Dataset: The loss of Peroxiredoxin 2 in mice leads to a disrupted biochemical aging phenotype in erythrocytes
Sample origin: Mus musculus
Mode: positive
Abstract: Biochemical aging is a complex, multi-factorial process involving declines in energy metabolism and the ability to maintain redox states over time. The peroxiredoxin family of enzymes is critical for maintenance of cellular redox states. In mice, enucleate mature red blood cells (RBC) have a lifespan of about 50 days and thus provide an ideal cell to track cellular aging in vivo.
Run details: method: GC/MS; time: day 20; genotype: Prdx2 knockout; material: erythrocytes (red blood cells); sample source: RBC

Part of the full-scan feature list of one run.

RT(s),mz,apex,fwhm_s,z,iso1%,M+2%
262,142.8,1.2e5,1,-,-,-
262,52.8,1.0e5,1,-,-,-
263,170.1,9.7e4,5,-,-,-
265,187.9,1.1e5,1,-,-,-
266,220.3,1.5e5,1,-,-,-
266,281.2,1.4e5,7,-,-,-
266,205.4,8.8e4,2,-,-,-
266,70.7,7.1e4,3,-,-,-
266,131.1,6.5e4,1,-,-,-
266,103.0,1.3e5,1,-,-,-
266,88.9,7.9e4,1,-,-,-
267,282.1,6.6e4,3,-,-,-
267,170.0,8.3e4,2,-,-,-
267,116.2,7.4e4,2,-,-,-
268,206.5,1.5e5,2,-,-,-
268,176.3,9.6e4,2,-,-,-
268,271.3,8.6e4,1,-,-,-
268,144.2,1.7e5,1,-,-,-
268,84.1,1.2e5,1,-,-,-
268,195.2,7.8e4,1,1,21,-
268,63.1,7.2e4,2,-,-,-
268,60.2,7.1e4,2,-,-,-
268,288.1,6.7e4,1,-,-,-
268,85.2,6.6e4,2,-,-,-
268,150.6,6.4e4,1,-,-,-
268,58.1,3.2e5,1,-,-,-
268,69.0,3.0e5,2,-,-,-
268,70.1,2.9e5,1,-,-,-
268,76.1,2.9e5,1,-,-,-
268,131.1,2.9e5,1,-,-,-
268,189.1,2.3e5,1,-,-,-
268,180.0,2.3e5,1,1,9,11
268,190.2,2.0e5,1,-,-,-
268,87.1,2.0e5,1,-,-,-
268,287.1,1.7e5,1,-,-,-
268,107.0,1.6e5,1,-,-,-
268,187.3,1.3e5,2,-,-,-
268,86.1,1.3e5,2,-,-,-
268,57.1,1.3e5,1,-,-,-
268,286.1,1.2e5,1,-,-,-
268,143.1,1.1e5,2,-,-,-
268,61.1,1.0e5,1,-,-,-
268,224.7,9.7e4,2,-,-,-
268,175.9,9.2e4,1,-,-,-
268,81.1,8.5e4,1,-,-,-
268,197.3,8.1e4,2,-,-,-
268,119.1,7.9e4,2,-,-,-
268,135.0,7.6e4,2,-,-,-
268,198.2,7.5e4,1,-,-,-
268,114.2,7.4e4,1,-,-,-
268,96.0,7.3e4,2,-,-,-
268,102.2,3.0e5,1,-,-,-
268,145.2,2.0e5,1,-,-,-
268,151.2,1.7e5,1,-,-,-
268,133.1,1.7e5,2,-,-,-
268,177.2,1.4e5,1,-,-,-
268,132.3,1.4e5,1,-,-,-
268,117.0,1.2e5,1,-,-,-
268,209.1,1.2e5,3,-,-,-
268,152.1,1.1e5,1,-,-,-
268,99.1,9.7e4,2,-,-,-
268,218.3,8.6e4,2,-,-,-
268,55.1,8.5e4,2,-,-,-
268,186.4,8.1e4,1,-,-,-
268,130.0,7.8e4,1,-,-,-
268,222.1,7.8e4,1,-,-,-
268,221.2,7.7e4,2,-,-,-
268,153.1,6.8e4,2,-,-,-
269,318.2,3.0e5,1,1,28,11
269,105.3,7.8e4,2,-,-,-
269,267.1,6.9e4,1,-,-,-
269,170.3,6.4e4,2,-,-,-
271,66.1,1.0e5,1,-,-,-
271,170.0,8.3e4,2,-,-,-
273,188.5,1.3e5,2,-,-,-
273,187.8,7.7e4,1,-,-,-
274,170.1,9.2e4,2,-,-,-
274,130.4,6.8e4,1,-,-,-
275,209.1,1.1e5,3,1,11,-
275,100.0,1.2e5,2,-,-,-
276,148.5,1.1e5,2,-,-,-
276,78.2,7.4e4,2,-,-,-
276,65.8,7.4e4,2,-,-,-
276,120.3,8.7e4,3,-,-,-
277,149.1,1.6e5,1,-,-,-
277,280.8,9.0e4,1,-,-,-
277,267.1,8.2e4,1,1,30,-
277,66.1,2.3e5,1,-,-,-
277,146.2,1.7e5,2,-,-,-
277,217.0,1.7e5,1,1,26,12
277,86.1,1.2e5,1,-,-,-
278,96.1,8.9e4,2,-,-,-
278,72.0,2.3e5,5,-,-,-
279,117.0,8.2e4,3,-,-,-
279,101.3,6.7e4,2,-,-,-
279,132.8,1.4e5,2,-,-,-
279,190.2,1.4e5,2,-,-,-
279,278.1,1.1e5,2,-,-,-
279,162.6,9.2e4,1,-,-,-
279,52.1,6.7e4,1,-,-,-
279,133.1,1.5e5,2,-,-,-
279,58.2,8.5e4,3,-,-,-
280,163.2,1.8e5,1,-,-,-
281,51.2,7.7e4,1,-,-,-
281,66.2,8.2e4,2,-,-,-
282,187.8,2.6e5,2,-,-,-
282,96.1,9.4e4,1,-,-,-
282,160.2,7.1e4,1,-,-,-
282,115.1,6.9e4,2,-,-,-
282,203.2,2.9e5,1,1,19,12
282,142.1,2.5e5,1,-,-,-
282,116.0,2.3e5,1,-,-,-
282,61.1,9.5e4,1,-,-,-
282,103.1,8.9e4,2,-,-,-
282,59.1,2.8e5,1,-,-,-
282,101.0,2.0e5,1,-,-,-
284,280.8,1.0e5,4,-,-,-
284,185.9,7.1e4,2,-,-,-
284,102.1,1.9e5,2,-,-,-
284,168.4,1.6e5,2,-,-,-
284,193.1,1.5e5,2,-,-,-
284,92.2,1.4e5,2,-,-,-
284,65.0,9.9e4,2,-,-,-
284,189.1,6.6e4,2,-,-,-
285,90.1,3.1e5,2,-,-,-
285,185.1,2.9e5,1,-,-,-
285,62.1,2.9e5,2,-,-,-
285,148.1,2.7e5,2,-,-,-
285,111.1,2.4e5,2,-,-,-
285,132.1,2.4e5,1,-,-,-
285,194.1,2.4e5,2,-,-,-
285,91.1,2.3e5,2,-,-,-
285,112.1,2.2e5,2,-,-,-
285,98.1,2.2e5,1,-,-,-
285,67.1,2.2e5,2,-,-,-
285,89.1,2.0e5,2,-,-,-
285,210.2,2.0e5,1,-,-,-
285,134.1,2.0e5,1,-,-,-
285,101.0,1.9e5,2,-,-,-
285,66.1,1.8e5,3,-,-,-
285,81.8,1.6e5,2,-,-,-
285,106.1,1.6e5,1,-,-,-
285,108.1,1.6e5,2,-,-,-
285,184.0,1.3e5,1,-,-,-
285,165.1,1.3e5,1,1,22,-
285,173.1,1.1e5,2,-,-,-
285,186.2,1.1e5,1,-,-,-
285,252.3,1.1e5,1,-,-,-
285,95.1,1.0e5,2,-,-,-
285,268.2,9.5e4,2,-,-,-
285,152.2,7.8e4,1,-,-,-
285,94.0,7.5e4,2,-,-,-
285,182.2,7.0e4,1,-,-,-
285,160.2,6.8e4,1,-,-,-
285,125.2,3.2e5,2,-,-,-
285,96.1,3.0e5,2,-,-,-
285,52.1,2.9e5,1,-,-,-
285,109.0,2.2e5,1,-,-,-
285,133.1,1.9e5,2,-,-,-
285,105.1,1.8e5,2,-,-,-
285,103.1,1.8e5,2,-,-,-
285,110.0,1.6e5,1,-,-,-
285,180.2,1.4e5,2,-,-,-
285,253.3,1.3e5,2,-,-,-
285,124.2,1.3e5,1,-,-,-
285,136.1,1.1e5,1,-,-,-
285,174.2,1.1e5,1,-,-,-
285,181.3,1.1e5,2,-,-,-
285,183.2,9.0e4,2,-,-,-
285,265.8,8.3e4,2,-,-,-
285,154.1,7.9e4,1,-,-,-
285,123.1,7.4e4,2,-,-,-
285,187.4,7.3e4,2,-,-,-
285,190.1,2.4e5,1,-,-,-
285,218.1,1.3e5,1,1,13,-
285,267.1,1.0e5,2,-,-,-
286,87.6,1.2e5,1,-,-,-
286,206.2,6.7e4,5,-,-,-
286,146.2,2.4e5,3,-,-,-
286,51.3,6.6e4,1,-,-,-
286,163.1,7.8e4,2,-,-,-
287,68.1,2.4e5,1,-,-,-
287,96.1,2.0e5,1,-,-,-
289,76.4,9.9e4,1,-,-,-
289,282.1,7.7e4,1,-,-,-
291,190.7,1.2e5,2,-,-,-
291,191.1,1.1e5,3,-,-,-
291,66.2,1.9e5,2,-,-,-
291,80.2,1.7e5,1,-,-,-
291,133.1,1.4e5,1,1,14,21
291,311.1,9.3e4,1,-,-,-
291,189.3,8.1e4,4,-,-,-
291,106.7,7.4e4,1,-,-,-
292,70.1,3.2e5,1,-,-,-
292,61.1,3.2e5,1,-,-,-
292,91.1,2.7e5,1,1,9,-
292,57.1,2.3e5,1,-,-,-
292,107.1,2.3e5,1,1,8,13
292,79.2,1.9e5,1,-,-,-
292,60.1,1.4e5,1,-,-,-
